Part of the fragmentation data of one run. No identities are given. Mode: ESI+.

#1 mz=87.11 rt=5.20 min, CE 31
69.09 / 557
57.15 / 97
55.09 / 999

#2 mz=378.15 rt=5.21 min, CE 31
360.88 / 999
288.91 / 355
216.70 / 169
215.81 / 25
144.96 / 285

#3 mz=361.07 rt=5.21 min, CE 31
361.25 / 999
343.19 / 456
331.99 / 265
330.07 / 215
328.85 / 738
317.19 / 349
315.12 / 316
314.08 / 377
299.99 / 213
216.16 / 238

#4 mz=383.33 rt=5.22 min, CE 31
383.22 / 999
365.27 / 466
351.46 / 433
350.60 / 174
336.53 / 132
326.75 / 225
318.61 / 135
311.22 / 167
253.66 / 280
237.10 / 152

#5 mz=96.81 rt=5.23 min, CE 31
79.08 / 80
69.09 / 847
55.24 / 999

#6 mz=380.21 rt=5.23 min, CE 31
362.94 / 61
361.94 / 999
361.14 / 121
289.95 / 221
288.96 / 69
217.74 / 49
216.82 / 69
146.07 / 60
145.16 / 121

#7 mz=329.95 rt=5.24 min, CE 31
330.18 / 597
311.87 / 349
311.06 / 928
299.03 / 518
298.14 / 350
297.03 / 999
287.13 / 539
286.31 / 350
285.29 / 751
283.10 / 343

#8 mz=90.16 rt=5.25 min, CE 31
73.27 / 23
72.06 / 999
62.07 / 516
61.40 / 366
60.00 / 39
58.25 / 38

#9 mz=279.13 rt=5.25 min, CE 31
204.86 / 999
149.03 / 257

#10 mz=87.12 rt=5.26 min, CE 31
69.10 / 640
57.19 / 92
55.18 / 999

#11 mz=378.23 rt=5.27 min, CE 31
360.91 / 999
288.91 / 339
216.77 / 160
144.93 / 257

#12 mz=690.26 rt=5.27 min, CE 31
673.57 / 214
672.67 / 510
671.35 / 364
635.54 / 132
604.76 / 210
603.69 / 388
602.59 / 999
548.50 / 577
453.35 / 126
384.39 / 117

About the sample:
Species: Rattus norvegicus
MS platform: Thermo Q Exactive Orbitrap
Method: positive mode, reversed phase C18-PFP
Material: brain tissue
Sample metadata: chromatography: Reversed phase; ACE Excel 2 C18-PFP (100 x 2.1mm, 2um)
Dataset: Cocaine administration and withdrawal
Repository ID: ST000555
